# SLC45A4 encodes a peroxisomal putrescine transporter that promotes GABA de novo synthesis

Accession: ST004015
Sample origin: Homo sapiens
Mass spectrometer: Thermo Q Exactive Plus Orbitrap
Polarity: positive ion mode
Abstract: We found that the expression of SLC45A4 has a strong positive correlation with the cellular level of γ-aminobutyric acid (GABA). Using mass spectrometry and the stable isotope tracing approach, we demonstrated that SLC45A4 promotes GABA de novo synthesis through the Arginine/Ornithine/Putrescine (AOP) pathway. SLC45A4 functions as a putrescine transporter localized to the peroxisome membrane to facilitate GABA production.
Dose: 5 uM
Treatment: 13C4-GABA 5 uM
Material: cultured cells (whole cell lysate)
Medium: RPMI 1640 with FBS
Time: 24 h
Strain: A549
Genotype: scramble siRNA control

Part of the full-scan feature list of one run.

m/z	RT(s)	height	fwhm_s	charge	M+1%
196.619	375	1.6e5	4	-	-
277.826	375	4.3e4	17	-	-
540.741	375	4.1e4	8	-	-
273.073	375	3.2e4	9	-	-
202.097	375	6.5e4	4	-	-
488.807	375	4.3e4	13	-	-
325.142	375	3.7e4	21	-	-
224.186	375	1.5e5	13	-	-
168.154	375	1.5e5	12	-	-
208.110	375	4.3e4	2	-	-
298.948	375	3.6e4	10	-	-
187.120	376	4.4e4	8	-	-
133.101	376	3.4e4	8	-	-
222.000	376	1.4e5	16	-	-
216.867	376	7.5e4	20	-	-
161.110	376	5.9e4	263	-	-
234.088	376	4.2e4	5	-	-
223.173	376	4.0e4	19	-	-
514.841	376	3.4e4	3	-	-
178.035	376	3.2e4	15	-	-
248.169	376	3.1e4	15	-	-
223.191	377	1.8e5	5	-	-
214.962	377	1.2e5	21	-	-
215.223	377	4.3e4	16	-	-
167.141	377	7.9e4	7	-	-
488.056	377	5.6e4	17	-	-
260.857	377	3.2e4	6	-	-
194.854	377	1.0e5	23	-	-
252.918	377	5.8e4	19	-	-
292.853	377	5.2e4	18	-	-
162.114	377	5.2e4	6	-	-
164.141	378	2.3e5	7	-	-
170.154	378	1.4e5	8	-	-
158.165	378	8.6e4	21	-	-
428.035	378	6.5e4	13	-	-
163.125	378	4.3e4	6	-	-
188.195	378	3.4e4	17	-	-
154.645	378	7.4e4	12	-	-
381.252	378	5.5e4	18	-	-
147.162	378	5.3e4	33	-	-
205.047	378	3.4e4	11	-	-
534.918	378	3.3e4	12	-	-
334.864	379	1.1e5	18	-	-
157.097	379	7.2e4	7	-	-
298.813	379	6.0e4	12	-	-
111.105	379	3.1e4	7	-	-
166.135	379	8.8e4	8	-	-
85.076	379	6.8e4	70	-	-
160.181	379	5.6e4	36	-	-
84.081	379	4.8e4	36	-	-
99.056	380	3.7e4	17	-	-
291.096	380	4.9e4	16	-	-
135.097	380	4.6e4	11	-	-
554.905	381	6.2e4	4	-	-
207.992	381	3.5e4	10	-	-
116.986	381	3.1e4	10	-	-
229.083	381	3.2e4	2	-	-
571.931	382	6.7e4	5	-	-
182.117	382	4.5e4	14	-	-
140.107	382	3.5e4	9	-	-
202.000	382	3.2e4	15	-	-
157.170	382	3.2e4	10	-	-
222.112	382	5.2e4	16	-	-
232.657	383	3.3e4	10	-	-
170.117	384	3.7e4	14	-	-
130.086	384	5.3e4	17	-	-
296.242	384	3.3e4	10	-	-
139.018	384	4.7e4	17	-	-
166.086	384	4.3e4	14	-	-
247.226	384	4.2e4	14	-	-
186.112	384	3.3e4	11	-	-
127.123	385	3.9e4	16	-	-
180.995	385	3.2e4	11	-	-
115.123	385	2.7e5	17	-	-
240.180	385	9.0e4	13	-	-
125.071	385	5.3e4	15	-	-
344.157	385	3.9e4	12	-	-
115.095	385	5.6e4	18	-	-
92.071	385	5.5e4	15	-	-
203.995	385	4.5e4	17	-	-
297.903	385	3.9e4	9	-	-
211.096	385	3.8e4	15	-	-
127.050	385	3.6e4	8	-	-
99.092	385	3.6e4	17	-	-
156.102	385	3.5e4	13	-	-
143.081	385	3.3e4	14	-	-
166.107	385	3.2e4	10	-	-
354.941	386	1.3e5	11	-	-
210.169	386	1.1e5	15	-	-
139.988	386	6.3e4	18	-	-
89.060	386	4.1e4	12	-	-
416.373	386	3.5e4	10	-	-
128.107	386	3.3e4	17	-	-
193.143	386	2.9e5	15	-	-
176.996	386	6.3e4	16	-	-
309.226	386	4.6e4	13	-	-
326.253	386	4.0e4	14	-	-
240.002	386	3.4e4	4	-	-
235.154	386	3.2e4	8	-	-
167.964	386	3.2e4	14	-	-
